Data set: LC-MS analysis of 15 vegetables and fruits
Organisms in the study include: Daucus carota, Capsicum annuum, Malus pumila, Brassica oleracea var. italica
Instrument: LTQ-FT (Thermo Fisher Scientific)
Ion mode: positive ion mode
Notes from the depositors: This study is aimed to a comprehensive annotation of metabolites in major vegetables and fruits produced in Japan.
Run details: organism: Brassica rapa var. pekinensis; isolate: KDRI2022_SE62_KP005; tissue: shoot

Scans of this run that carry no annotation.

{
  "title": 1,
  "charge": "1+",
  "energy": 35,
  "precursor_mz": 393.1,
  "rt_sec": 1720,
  "data": [[148.9,22],[149.9,13],[278.0,47],[295.8,100],[318.0,9],[320.0,12],[346.9,15],[375.2,26],[375.8,26],[384.4,24]]
}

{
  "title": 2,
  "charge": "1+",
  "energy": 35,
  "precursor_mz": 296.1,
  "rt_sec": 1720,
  "data": [[133.9,100]]
}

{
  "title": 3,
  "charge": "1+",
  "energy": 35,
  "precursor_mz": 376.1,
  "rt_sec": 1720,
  "data": [[133.9,100],[147.9,6],[201.0,8],[228.1,7],[229.1,18],[255.0,4],[295.8,10],[358.3,7]]
}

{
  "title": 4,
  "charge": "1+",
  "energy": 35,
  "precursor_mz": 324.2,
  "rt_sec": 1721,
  "data": [[212.1,4],[268.2,100],[306.1,3]]
}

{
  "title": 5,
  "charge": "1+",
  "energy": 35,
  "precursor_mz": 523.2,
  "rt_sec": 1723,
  "data": [[179.0,7],[183.0,22],[341.2,100],[361.2,7]]
}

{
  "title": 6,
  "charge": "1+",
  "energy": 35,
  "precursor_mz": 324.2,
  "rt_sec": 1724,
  "data": [[212.1,4],[268.1,100],[306.1,5]]
}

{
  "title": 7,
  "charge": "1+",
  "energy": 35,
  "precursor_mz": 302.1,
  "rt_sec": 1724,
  "data": [[111.9,4],[127.0,3],[139.9,14],[158.1,16],[266.1,24],[284.0,100],[292.7,3]]
}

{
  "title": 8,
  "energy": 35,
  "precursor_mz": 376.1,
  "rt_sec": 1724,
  "data": [[133.9,100],[148.0,6],[201.1,8],[228.1,7],[229.1,23],[296.0,12],[358.0,9]]
}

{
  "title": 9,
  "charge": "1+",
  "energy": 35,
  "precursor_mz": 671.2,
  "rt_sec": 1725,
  "data": [[225.0,17],[330.2,32],[388.1,24],[394.0,22],[429.9,22],[446.2,30],[483.5,100],[508.9,37],[558.3,18],[620.4,20]]
}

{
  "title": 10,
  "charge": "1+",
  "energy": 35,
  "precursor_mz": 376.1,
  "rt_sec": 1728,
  "data": [[133.9,100],[147.9,7],[201.0,9],[228.0,7],[228.9,19],[295.3,4],[296.0,10],[358.2,7]]
}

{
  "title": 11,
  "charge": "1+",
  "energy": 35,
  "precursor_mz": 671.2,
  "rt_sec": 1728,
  "data": [[343.3,39],[347.1,62],[387.9,78],[474.4,42],[483.8,52],[506.3,38],[540.3,55],[551.4,37],[652.5,68],[661.8,100]]
}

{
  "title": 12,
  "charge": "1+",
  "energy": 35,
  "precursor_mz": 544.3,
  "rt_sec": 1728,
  "data": [[197.0,4],[344.1,100],[351.0,6],[371.3,6],[379.0,32],[397.2,6],[508.2,4],[526.2,50]]
}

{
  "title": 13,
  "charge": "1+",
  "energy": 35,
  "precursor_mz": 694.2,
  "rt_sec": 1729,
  "data": [[308.1,30],[402.9,5],[505.9,3],[532.1,100]]
}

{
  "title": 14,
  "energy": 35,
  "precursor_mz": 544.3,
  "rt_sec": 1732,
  "data": [[197.0,4],[344.3,100],[351.0,7],[371.1,5],[379.0,35],[397.0,7],[508.2,4],[525.5,5],[526.2,47]]
}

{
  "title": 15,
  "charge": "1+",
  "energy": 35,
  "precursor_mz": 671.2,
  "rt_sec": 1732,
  "data": [[225.1,100],[330.3,49],[343.4,61],[345.4,78],[446.1,94],[457.4,43],[483.9,95],[508.4,54],[613.0,66],[635.3,48]]
}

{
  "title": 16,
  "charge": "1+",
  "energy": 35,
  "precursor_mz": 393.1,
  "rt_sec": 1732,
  "data": [[231.1,9],[247.0,17],[247.9,11],[261.0,24],[262.1,14],[265.1,100],[296.9,10],[336.2,10],[377.1,18],[382.0,9]]
}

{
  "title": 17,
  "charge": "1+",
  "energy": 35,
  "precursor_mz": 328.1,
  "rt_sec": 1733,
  "data": [[310.1,100]]
}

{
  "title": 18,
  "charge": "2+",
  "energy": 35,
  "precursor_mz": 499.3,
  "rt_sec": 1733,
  "data": [[198.9,19],[245.0,50],[400.3,56],[425.9,11],[448.9,27],[490.5,31],[753.4,70],[754.5,17],[799.4,100],[800.5,18]]
}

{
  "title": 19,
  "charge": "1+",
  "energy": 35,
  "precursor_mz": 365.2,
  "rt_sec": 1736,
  "data": [[158.0,60],[302.0,48],[319.9,100],[348.0,3]]
}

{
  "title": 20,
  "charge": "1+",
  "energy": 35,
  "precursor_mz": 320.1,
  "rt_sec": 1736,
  "data": [[139.9,4],[141.0,6],[158.0,11],[284.0,14],[302.0,100],[303.0,5]]
}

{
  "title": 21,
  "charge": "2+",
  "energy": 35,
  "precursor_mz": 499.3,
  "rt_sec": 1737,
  "data": [[171.0,9],[199.0,15],[245.1,43],[400.3,46],[448.9,28],[490.4,21],[753.4,80],[754.4,15],[799.4,100],[800.4,29]]
}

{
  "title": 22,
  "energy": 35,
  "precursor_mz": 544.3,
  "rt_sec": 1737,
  "data": [[197.0,5],[344.3,100],[351.1,7],[379.1,40],[397.1,7],[468.7,3],[508.0,3],[526.1,51]]
}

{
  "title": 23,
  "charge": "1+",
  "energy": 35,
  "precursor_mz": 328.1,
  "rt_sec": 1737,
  "data": [[310.1,100]]
}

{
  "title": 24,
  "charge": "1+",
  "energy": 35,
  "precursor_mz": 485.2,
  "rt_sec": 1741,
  "data": [[157.9,54],[165.9,6],[284.1,14],[302.0,100],[320.0,95]]
}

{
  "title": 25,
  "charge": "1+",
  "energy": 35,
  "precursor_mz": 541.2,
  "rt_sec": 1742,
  "data": [[221.1,44],[230.2,63],[296.0,39],[327.2,43],[362.2,55],[375.6,100],[493.1,39],[506.0,78],[523.1,59],[529.0,67]]
}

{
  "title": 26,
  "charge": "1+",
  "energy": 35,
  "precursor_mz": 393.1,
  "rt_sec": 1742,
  "data": [[149.0,28],[150.2,18],[295.7,100],[347.0,19],[361.1,17],[375.2,37],[376.2,26],[381.6,22],[383.8,14],[386.9,14]]
}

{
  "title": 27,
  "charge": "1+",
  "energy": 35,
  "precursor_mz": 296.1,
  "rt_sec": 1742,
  "data": [[133.9,100]]
}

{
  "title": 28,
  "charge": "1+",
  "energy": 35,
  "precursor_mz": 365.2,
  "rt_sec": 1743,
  "data": [[157.9,51],[302.0,44],[319.9,100]]
}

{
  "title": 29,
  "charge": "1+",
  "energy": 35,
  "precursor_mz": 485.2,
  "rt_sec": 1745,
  "data": [[158.0,53],[165.9,3],[284.0,13],[302.1,95],[319.9,100]]
}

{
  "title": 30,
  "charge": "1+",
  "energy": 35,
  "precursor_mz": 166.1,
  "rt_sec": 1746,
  "data": [[119.9,100],[148.9,5]]
}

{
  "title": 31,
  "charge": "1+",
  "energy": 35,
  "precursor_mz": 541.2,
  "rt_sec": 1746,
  "data": [[230.2,76],[295.9,39],[312.2,25],[362.2,36],[375.9,94],[377.8,26],[460.7,100],[470.3,18],[513.7,39],[523.0,90]]
}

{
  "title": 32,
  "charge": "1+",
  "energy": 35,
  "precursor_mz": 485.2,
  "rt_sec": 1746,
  "data": [[158.0,75],[158.9,25],[165.9,6],[284.0,13],[285.0,11],[302.1,100],[303.1,89],[319.9,97],[321.0,93]]
}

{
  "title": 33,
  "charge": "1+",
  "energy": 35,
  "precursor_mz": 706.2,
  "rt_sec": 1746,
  "data": [[295.8,39],[324.3,11],[460.6,62],[472.3,16],[540.6,100],[559.0,26],[580.7,18],[664.8,13],[673.8,12],[688.2,43]]
}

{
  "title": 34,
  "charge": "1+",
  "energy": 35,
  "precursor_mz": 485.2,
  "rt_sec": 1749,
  "data": [[157.9,48],[166.0,3],[284.0,13],[302.1,95],[319.9,100]]
}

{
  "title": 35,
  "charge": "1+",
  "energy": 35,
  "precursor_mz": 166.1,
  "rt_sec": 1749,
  "data": [[119.9,100],[148.9,5]]
}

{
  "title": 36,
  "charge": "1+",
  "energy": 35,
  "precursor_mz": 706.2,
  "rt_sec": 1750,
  "data": [[460.1,35],[460.7,100],[472.1,15],[511.4,8],[518.3,11],[540.7,85],[559.2,15],[573.2,8],[651.3,8],[697.6,10]]
}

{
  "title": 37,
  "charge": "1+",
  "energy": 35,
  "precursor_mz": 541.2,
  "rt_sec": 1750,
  "data": [[165.8,14],[362.2,42],[376.0,100],[395.4,13],[447.3,14],[466.1,16],[521.2,21],[523.1,38],[532.4,26],[533.4,19]]
}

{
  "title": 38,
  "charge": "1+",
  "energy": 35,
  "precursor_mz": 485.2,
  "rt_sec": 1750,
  "data": [[158.0,91],[159.0,35],[166.0,5],[284.1,13],[285.1,17],[302.1,87],[303.1,93],[320.0,100],[321.0,93],[468.3,4]]
}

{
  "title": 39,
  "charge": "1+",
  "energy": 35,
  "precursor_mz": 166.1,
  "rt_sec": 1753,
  "data": [[119.9,100],[148.9,4]]
}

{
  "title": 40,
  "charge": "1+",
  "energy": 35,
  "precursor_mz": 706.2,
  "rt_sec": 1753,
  "data": [[295.9,15],[459.1,5],[460.2,46],[460.9,25],[472.1,12],[518.2,20],[540.7,100],[590.2,11],[670.3,5],[688.6,8]]
}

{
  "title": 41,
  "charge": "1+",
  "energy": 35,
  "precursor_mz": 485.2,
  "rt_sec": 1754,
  "data": [[158.0,100],[159.0,48],[166.0,10],[284.1,6],[285.0,11],[302.0,59],[303.1,69],[320.0,80],[321.0,83],[468.0,4]]
}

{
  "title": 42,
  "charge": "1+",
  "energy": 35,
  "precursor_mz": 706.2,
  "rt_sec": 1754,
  "data": [[461.7,62],[472.2,100],[477.5,50],[510.6,77],[519.3,49],[533.4,54],[540.8,81],[559.1,61],[592.4,49],[656.8,70]]
}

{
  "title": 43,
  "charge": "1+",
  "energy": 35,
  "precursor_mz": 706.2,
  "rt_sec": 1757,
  "data": [[460.7,90],[471.7,53],[524.2,63],[540.9,44],[559.1,100],[670.4,62],[688.5,53],[690.9,63],[697.6,72],[698.6,54]]
}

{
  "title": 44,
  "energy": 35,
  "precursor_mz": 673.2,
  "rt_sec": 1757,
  "data": [[222.2,9],[396.3,10],[507.9,18],[515.3,100],[536.2,54],[544.3,13],[554.3,61],[555.6,10],[655.3,11],[664.8,9]]
}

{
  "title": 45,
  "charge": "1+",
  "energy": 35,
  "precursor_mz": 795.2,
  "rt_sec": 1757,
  "data": [[384.9,100],[422.3,33],[465.1,28],[549.6,75],[629.8,93],[651.3,25],[669.6,26],[772.4,44],[778.3,26],[783.1,38]]
}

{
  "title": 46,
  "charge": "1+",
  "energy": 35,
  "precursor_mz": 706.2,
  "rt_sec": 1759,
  "data": [[295.8,35],[461.5,47],[472.3,30],[519.3,66],[541.0,48],[594.7,32],[607.6,31],[663.3,57],[688.9,100],[694.8,39]]
}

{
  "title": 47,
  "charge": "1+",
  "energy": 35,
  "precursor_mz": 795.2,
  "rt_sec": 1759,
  "data": [[352.1,16],[384.9,79],[387.7,16],[548.7,36],[549.5,55],[629.4,100],[630.1,27],[647.5,17],[730.9,28],[772.0,16]]
}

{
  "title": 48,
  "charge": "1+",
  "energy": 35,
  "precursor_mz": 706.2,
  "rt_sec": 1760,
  "data": [[295.9,39],[463.2,80],[542.8,68],[601.0,42],[626.4,46],[642.9,47],[661.7,91],[670.2,44],[690.4,51],[698.5,100]]
}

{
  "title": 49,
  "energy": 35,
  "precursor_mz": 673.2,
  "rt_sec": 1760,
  "data": [[416.1,13],[425.3,12],[437.2,30],[485.5,12],[515.3,100],[536.4,31],[554.4,79],[557.3,19],[661.1,18],[664.8,16]]
}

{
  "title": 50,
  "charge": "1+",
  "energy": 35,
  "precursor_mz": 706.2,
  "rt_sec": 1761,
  "data": [[381.2,42],[462.6,56],[520.0,54],[542.9,84],[583.2,53],[622.0,100],[626.8,38],[661.4,60],[689.3,37],[690.3,38]]
}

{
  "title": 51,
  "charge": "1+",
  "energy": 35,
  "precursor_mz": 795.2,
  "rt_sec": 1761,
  "data": [[384.9,33],[387.6,21],[467.8,21],[547.9,16],[549.2,33],[550.0,17],[607.3,23],[629.8,100],[633.4,11],[777.4,15]]
}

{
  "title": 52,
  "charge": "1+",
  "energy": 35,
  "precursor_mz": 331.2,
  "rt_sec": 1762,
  "data": [[119.9,9],[166.0,100],[313.1,8]]
}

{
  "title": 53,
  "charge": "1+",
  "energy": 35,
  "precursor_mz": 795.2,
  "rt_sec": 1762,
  "data": [[385.1,35],[386.1,24],[407.4,15],[420.1,14],[421.1,19],[519.0,26],[550.2,22],[608.0,26],[630.7,100],[761.2,14]]
}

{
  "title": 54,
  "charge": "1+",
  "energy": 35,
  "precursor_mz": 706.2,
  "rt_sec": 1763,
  "data": [[462.6,67],[521.1,44],[536.0,40],[542.9,75],[588.7,52],[609.8,69],[663.7,66],[670.4,29],[678.9,58],[698.9,100]]
}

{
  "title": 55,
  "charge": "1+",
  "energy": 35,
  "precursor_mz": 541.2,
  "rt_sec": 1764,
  "data": [[165.9,34],[166.9,45],[230.1,51],[297.1,39],[376.1,35],[377.0,52],[395.3,24],[461.8,100],[523.7,34],[533.3,18]]
}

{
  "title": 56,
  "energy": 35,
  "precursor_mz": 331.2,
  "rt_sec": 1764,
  "data": [[119.9,7],[166.0,100],[313.3,8]]
}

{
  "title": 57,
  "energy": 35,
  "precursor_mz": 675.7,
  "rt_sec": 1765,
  "data": [[245.1,62],[247.2,49],[330.9,46],[390.3,46],[475.5,100],[591.4,52],[596.0,81],[613.4,66],[621.9,87],[657.4,65]]
}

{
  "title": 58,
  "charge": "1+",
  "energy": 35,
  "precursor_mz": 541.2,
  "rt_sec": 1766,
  "data": [[165.9,20],[213.9,21],[295.9,23],[375.7,37],[377.1,54],[379.3,33],[395.3,14],[461.6,100],[524.1,33],[533.9,21]]
}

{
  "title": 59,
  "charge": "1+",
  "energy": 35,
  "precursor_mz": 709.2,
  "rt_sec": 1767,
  "data": [[298.8,14],[382.0,44],[521.4,25],[544.1,15],[576.0,100],[593.9,15],[655.3,14],[662.8,19],[672.5,38],[691.8,13]]
}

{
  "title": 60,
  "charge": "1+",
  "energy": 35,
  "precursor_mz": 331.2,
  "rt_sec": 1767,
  "data": [[119.9,9],[165.9,100],[313.2,7],[314.1,5],[322.6,3]]
}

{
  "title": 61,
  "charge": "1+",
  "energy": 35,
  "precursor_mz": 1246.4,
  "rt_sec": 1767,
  "data": [[1015.0,21],[1023.3,100]]
}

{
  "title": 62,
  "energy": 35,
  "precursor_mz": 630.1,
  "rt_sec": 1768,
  "data": [[223.1,23],[240.1,18],[384.8,100],[458.3,49],[465.1,23],[467.5,15],[482.0,19],[550.0,24],[611.7,15],[612.3,22]]
}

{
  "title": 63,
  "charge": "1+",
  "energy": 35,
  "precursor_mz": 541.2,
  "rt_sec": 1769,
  "data": [[167.0,27],[230.1,20],[296.3,36],[297.0,15],[376.1,79],[377.1,74],[461.5,100],[505.7,29],[523.8,81],[533.7,38]]
}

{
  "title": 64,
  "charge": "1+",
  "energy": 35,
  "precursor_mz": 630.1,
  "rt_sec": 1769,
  "data": [[223.1,41],[385.1,100],[458.3,66],[464.9,78],[530.1,41],[537.1,38],[549.6,71],[600.5,74],[612.4,35],[620.8,32]]
}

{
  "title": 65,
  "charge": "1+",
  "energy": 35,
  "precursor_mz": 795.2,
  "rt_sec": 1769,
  "data": [[241.0,36],[259.1,33],[261.3,32],[372.2,97],[385.1,25],[534.9,90],[759.9,31],[777.8,44],[778.5,100],[779.4,30]]
}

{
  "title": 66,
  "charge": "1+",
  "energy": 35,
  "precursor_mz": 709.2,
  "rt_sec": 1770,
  "data": [[311.9,67],[363.9,54],[382.0,87],[442.1,61],[543.4,87],[554.6,69],[576.1,100],[662.8,80],[669.9,60],[691.7,73]]
}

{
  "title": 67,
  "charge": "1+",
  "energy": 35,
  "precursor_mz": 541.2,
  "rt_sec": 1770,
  "data": [[166.0,39],[295.9,66],[297.8,69],[378.0,100],[381.1,44],[460.8,89],[462.6,97],[500.1,29],[522.7,24],[525.4,34]]
}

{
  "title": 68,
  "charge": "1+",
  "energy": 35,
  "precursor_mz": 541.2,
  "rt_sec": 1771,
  "data": [[166.0,22],[167.1,20],[243.9,16],[296.0,25],[299.9,20],[375.9,100],[394.1,19],[460.8,70],[515.3,17],[523.2,48]]
}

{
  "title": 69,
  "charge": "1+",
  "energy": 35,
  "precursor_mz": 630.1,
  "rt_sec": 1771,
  "data": [[223.0,11],[385.0,100],[457.9,11],[465.0,54],[549.0,31],[549.8,12],[568.3,14],[603.0,11],[620.0,11],[622.1,9]]
}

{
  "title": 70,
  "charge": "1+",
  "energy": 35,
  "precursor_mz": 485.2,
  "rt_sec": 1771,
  "data": [[157.9,100],[166.0,5],[302.0,12],[319.6,8],[320.2,18]]
}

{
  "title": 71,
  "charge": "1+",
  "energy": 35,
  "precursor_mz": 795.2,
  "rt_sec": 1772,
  "data": [[241.1,12],[259.0,28],[261.0,12],[372.0,100],[373.0,19],[424.3,13],[506.9,22],[535.1,42],[778.3,48],[779.3,19]]
}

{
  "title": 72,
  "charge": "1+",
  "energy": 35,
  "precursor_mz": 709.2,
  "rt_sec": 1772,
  "data": [[295.3,18],[443.5,23],[457.7,24],[463.8,24],[521.0,20],[575.9,100],[594.5,19],[687.0,35],[690.4,17],[699.7,60]]
}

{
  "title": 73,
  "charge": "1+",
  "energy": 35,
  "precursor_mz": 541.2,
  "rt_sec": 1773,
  "data": [[166.0,47],[288.3,17],[295.7,36],[376.0,100],[394.0,16],[460.7,68],[476.9,15],[487.7,20],[521.0,47],[523.2,51]]
}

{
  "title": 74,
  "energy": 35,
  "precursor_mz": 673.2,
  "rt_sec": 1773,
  "data": [[455.0,53],[473.3,61],[508.1,100],[510.9,24],[526.2,23],[557.9,21],[600.2,41],[655.1,29],[658.5,45],[660.2,24]]
}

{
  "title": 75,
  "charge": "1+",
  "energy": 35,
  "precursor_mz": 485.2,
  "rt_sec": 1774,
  "data": [[158.0,100],[166.0,8],[266.3,3],[302.1,11],[305.1,5],[319.5,11],[320.2,15],[473.7,4]]
}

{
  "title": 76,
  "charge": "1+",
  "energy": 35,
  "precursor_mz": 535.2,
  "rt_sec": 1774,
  "data": [[166.0,100],[189.8,34],[208.0,99],[310.3,6],[369.6,12],[370.3,17],[373.0,18],[481.2,6],[517.3,14],[526.2,12]]
}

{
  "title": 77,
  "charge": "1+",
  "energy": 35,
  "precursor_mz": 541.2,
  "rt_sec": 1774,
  "data": [[229.2,56],[297.9,65],[377.1,42],[377.9,66],[381.2,59],[460.8,60],[462.5,100],[470.6,38],[525.1,47],[531.6,49]]
}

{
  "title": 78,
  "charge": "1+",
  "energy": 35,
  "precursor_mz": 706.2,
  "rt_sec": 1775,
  "data": [[295.8,57],[460.6,100],[472.1,19],[539.9,28],[540.9,100],[542.1,6],[572.6,5],[634.3,5],[687.3,5],[688.3,8]]
}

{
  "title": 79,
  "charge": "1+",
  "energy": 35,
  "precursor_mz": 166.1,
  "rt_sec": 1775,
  "data": [[119.9,100],[148.9,5]]
}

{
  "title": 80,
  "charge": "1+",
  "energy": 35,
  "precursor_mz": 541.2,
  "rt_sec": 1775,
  "data": [[166.0,74],[213.1,38],[299.1,54],[375.9,63],[412.2,20],[426.2,27],[460.6,85],[522.9,100],[524.5,41],[532.7,47]]
}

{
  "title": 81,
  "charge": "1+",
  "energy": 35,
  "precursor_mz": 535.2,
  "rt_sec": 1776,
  "data": [[166.0,88],[189.8,31],[208.0,100],[370.2,8],[373.1,23],[415.2,6],[449.1,8],[517.1,10],[518.4,6],[519.5,7]]
}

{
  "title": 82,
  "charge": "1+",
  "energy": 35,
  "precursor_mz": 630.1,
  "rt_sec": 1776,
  "data": [[332.1,13],[344.0,40],[385.0,33],[386.0,100],[460.2,16],[466.0,20],[484.3,27],[550.9,36],[571.6,19],[613.2,33]]
}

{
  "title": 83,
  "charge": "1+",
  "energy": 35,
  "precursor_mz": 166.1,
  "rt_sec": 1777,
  "data": [[119.9,100],[148.9,4]]
}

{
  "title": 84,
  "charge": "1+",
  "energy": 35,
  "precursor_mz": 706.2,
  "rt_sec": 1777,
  "data": [[296.0,48],[331.1,27],[460.8,100],[477.4,34],[503.2,35],[540.7,79],[559.1,39],[614.7,50],[687.4,80],[688.3,32]]
}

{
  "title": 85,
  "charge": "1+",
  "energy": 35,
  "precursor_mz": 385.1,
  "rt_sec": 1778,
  "data": [[146.0,8],[223.0,100],[252.0,63],[253.0,27],[352.1,4],[367.0,9]]
}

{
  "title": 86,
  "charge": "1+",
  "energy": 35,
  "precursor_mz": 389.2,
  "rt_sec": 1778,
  "data": [[171.0,9],[201.0,8],[219.1,83],[225.0,24],[270.0,100],[371.2,67]]
}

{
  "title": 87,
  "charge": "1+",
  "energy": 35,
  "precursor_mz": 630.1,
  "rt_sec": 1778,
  "data": [[224.0,26],[344.3,55],[384.9,91],[386.1,100],[465.1,36],[465.7,44],[484.6,28],[550.4,44],[567.0,40],[586.9,75]]
}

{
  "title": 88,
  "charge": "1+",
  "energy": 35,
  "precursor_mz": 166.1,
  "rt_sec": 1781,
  "data": [[119.9,100],[148.9,4]]
}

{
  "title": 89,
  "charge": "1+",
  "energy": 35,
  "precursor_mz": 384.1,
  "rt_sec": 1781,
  "data": [[252.0,100]]
}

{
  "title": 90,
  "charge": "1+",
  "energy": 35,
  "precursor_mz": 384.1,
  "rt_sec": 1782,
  "data": [[145.9,4],[223.0,42],[252.1,100],[253.0,24],[367.0,4]]
}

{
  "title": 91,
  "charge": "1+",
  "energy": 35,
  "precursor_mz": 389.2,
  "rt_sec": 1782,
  "data": [[171.0,11],[201.0,9],[219.0,91],[225.0,19],[270.0,100],[371.2,74]]
}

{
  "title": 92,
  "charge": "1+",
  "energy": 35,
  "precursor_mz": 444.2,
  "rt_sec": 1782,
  "data": [[200.1,4],[217.1,21],[228.1,36],[311.1,4],[312.2,4],[329.1,73],[408.3,5],[409.3,14],[426.2,100],[427.2,21]]
}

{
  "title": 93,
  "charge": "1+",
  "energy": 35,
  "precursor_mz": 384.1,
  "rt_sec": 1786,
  "data": [[252.0,100]]
}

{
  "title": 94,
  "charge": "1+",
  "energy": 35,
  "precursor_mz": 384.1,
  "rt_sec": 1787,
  "data": [[145.9,3],[223.0,36],[252.1,100],[253.0,20]]
}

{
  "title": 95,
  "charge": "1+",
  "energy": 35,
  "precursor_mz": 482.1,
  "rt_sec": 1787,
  "data": [[276.2,12],[320.0,21],[336.2,12],[385.1,20],[437.8,21],[463.5,41],[464.2,47],[465.4,100],[472.8,32],[473.8,14]]
}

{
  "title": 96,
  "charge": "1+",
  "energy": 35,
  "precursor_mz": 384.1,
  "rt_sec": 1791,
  "data": [[252.0,100]]
}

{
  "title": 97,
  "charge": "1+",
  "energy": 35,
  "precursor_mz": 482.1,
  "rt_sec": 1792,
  "data": [[306.7,27],[320.0,44],[349.2,29],[352.9,27],[376.9,32],[384.9,66],[392.1,36],[438.6,31],[464.2,100],[473.3,29]]
}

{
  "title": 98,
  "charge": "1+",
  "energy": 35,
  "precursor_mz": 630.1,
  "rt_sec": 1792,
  "data": [[223.0,42],[384.9,100],[501.2,52],[567.2,44],[570.5,73],[584.0,31],[589.4,27],[612.0,38],[618.5,24],[619.3,25]]
}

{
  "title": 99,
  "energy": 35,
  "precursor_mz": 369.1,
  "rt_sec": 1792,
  "data": [[189.9,5],[207.0,100],[237.2,4],[350.9,3]]
}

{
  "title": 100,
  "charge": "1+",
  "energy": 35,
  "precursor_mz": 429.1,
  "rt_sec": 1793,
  "data": [[145.9,100],[307.9,16],[330.1,3]]
}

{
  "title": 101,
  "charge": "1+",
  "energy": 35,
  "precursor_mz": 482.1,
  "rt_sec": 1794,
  "data": [[260.1,14],[320.2,24],[336.4,18],[351.5,14],[364.5,25],[367.1,16],[385.1,22],[464.1,100],[469.6,20],[473.3,19]]
}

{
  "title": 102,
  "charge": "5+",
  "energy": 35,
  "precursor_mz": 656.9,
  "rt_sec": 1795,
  "data": [[490.4,29],[622.5,42],[646.3,100],[694.4,52],[698.7,36],[723.3,36],[749.1,51],[811.9,28],[835.6,48],[931.3,32]]
}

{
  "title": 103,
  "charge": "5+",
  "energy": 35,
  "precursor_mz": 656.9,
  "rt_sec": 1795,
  "data": [[391.3,33],[490.3,41],[644.6,34],[646.3,72],[694.1,100],[723.3,82],[748.8,85],[835.5,32],[869.2,33],[931.3,38]]
}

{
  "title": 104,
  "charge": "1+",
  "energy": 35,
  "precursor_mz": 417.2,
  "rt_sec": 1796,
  "data": [[147.9,9],[171.0,9],[225.0,34],[247.0,100],[270.1,49],[399.1,8]]
}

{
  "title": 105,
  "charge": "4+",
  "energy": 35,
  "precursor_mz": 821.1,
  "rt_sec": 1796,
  "data": [[676.4,60],[749.2,33],[777.3,56],[778.3,52],[800.3,41],[806.1,69],[807.7,94],[863.3,43],[869.4,100],[931.4,42]]
}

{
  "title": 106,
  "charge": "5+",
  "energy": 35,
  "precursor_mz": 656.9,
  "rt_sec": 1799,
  "data": [[391.3,39],[490.3,37],[644.8,36],[646.3,97],[694.3,100],[719.0,32],[723.4,71],[748.9,68],[835.6,46],[931.3,47]]
}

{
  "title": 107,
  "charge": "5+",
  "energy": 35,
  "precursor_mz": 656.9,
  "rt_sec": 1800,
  "data": [[391.2,33],[622.4,44],[646.4,100],[694.3,95],[698.7,32],[723.5,63],[748.7,52],[835.6,54],[869.2,31],[931.3,39]]
}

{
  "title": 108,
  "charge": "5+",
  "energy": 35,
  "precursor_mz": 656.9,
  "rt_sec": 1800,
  "data": [[490.3,40],[622.4,46],[645.0,55],[646.3,100],[694.4,85],[698.7,38],[723.5,92],[749.0,78],[835.7,69],[931.3,40]]
}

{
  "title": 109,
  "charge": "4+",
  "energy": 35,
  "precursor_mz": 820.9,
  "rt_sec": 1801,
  "data": [[676.4,29],[749.4,33],[777.5,54],[778.4,34],[800.0,36],[805.9,52],[807.7,100],[812.1,21],[863.2,22],[869.2,44]]
}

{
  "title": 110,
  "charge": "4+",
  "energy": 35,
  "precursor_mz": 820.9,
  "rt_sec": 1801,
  "data": [[676.4,59],[749.2,43],[777.4,67],[778.4,56],[800.1,55],[805.9,80],[807.8,100],[812.0,51],[869.4,79],[931.3,59]]
}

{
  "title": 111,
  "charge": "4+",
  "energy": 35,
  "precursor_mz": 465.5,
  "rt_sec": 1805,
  "data": [[414.3,28],[433.0,46],[449.7,24],[482.8,28],[496.9,21],[533.9,32],[540.0,18],[576.9,43],[582.9,100],[674.1,37]]
}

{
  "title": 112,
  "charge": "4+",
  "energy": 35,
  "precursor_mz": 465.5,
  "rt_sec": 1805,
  "data": [[414.2,38],[433.0,52],[482.8,33],[496.9,22],[533.9,38],[539.8,22],[576.9,62],[582.9,100],[674.1,44],[723.6,22]]
}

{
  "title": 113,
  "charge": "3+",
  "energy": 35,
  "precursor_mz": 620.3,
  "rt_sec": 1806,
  "data": [[226.2,11],[581.4,21],[582.4,10],[585.0,100],[591.0,93],[596.9,11],[605.2,14],[723.6,37],[836.2,39],[837.2,11]]
}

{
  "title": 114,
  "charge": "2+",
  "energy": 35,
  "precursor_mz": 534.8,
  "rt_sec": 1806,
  "data": [[156.0,58],[469.3,47],[478.5,69],[525.7,100],[526.5,47],[697.5,53],[800.3,81],[814.3,38],[896.4,41],[913.3,77]]
}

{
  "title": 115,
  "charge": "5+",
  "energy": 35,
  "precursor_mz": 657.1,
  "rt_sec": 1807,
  "data": [[490.3,38],[622.4,55],[644.6,42],[694.2,69],[719.1,40],[723.4,100],[748.7,79],[812.1,35],[835.6,40],[869.4,67]]
}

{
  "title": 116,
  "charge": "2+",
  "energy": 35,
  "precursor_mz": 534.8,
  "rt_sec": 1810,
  "data": [[156.0,36],[469.3,21],[478.2,25],[525.9,100],[596.3,22],[697.4,32],[783.4,21],[800.4,33],[896.4,26],[913.3,61]]
}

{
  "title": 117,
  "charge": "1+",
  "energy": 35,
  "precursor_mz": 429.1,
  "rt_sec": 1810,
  "data": [[145.9,100],[307.8,14]]
}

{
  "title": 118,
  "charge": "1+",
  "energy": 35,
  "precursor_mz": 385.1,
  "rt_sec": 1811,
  "data": [[145.9,7],[187.1,10],[223.0,100],[252.1,12],[253.0,17],[366.9,9]]
}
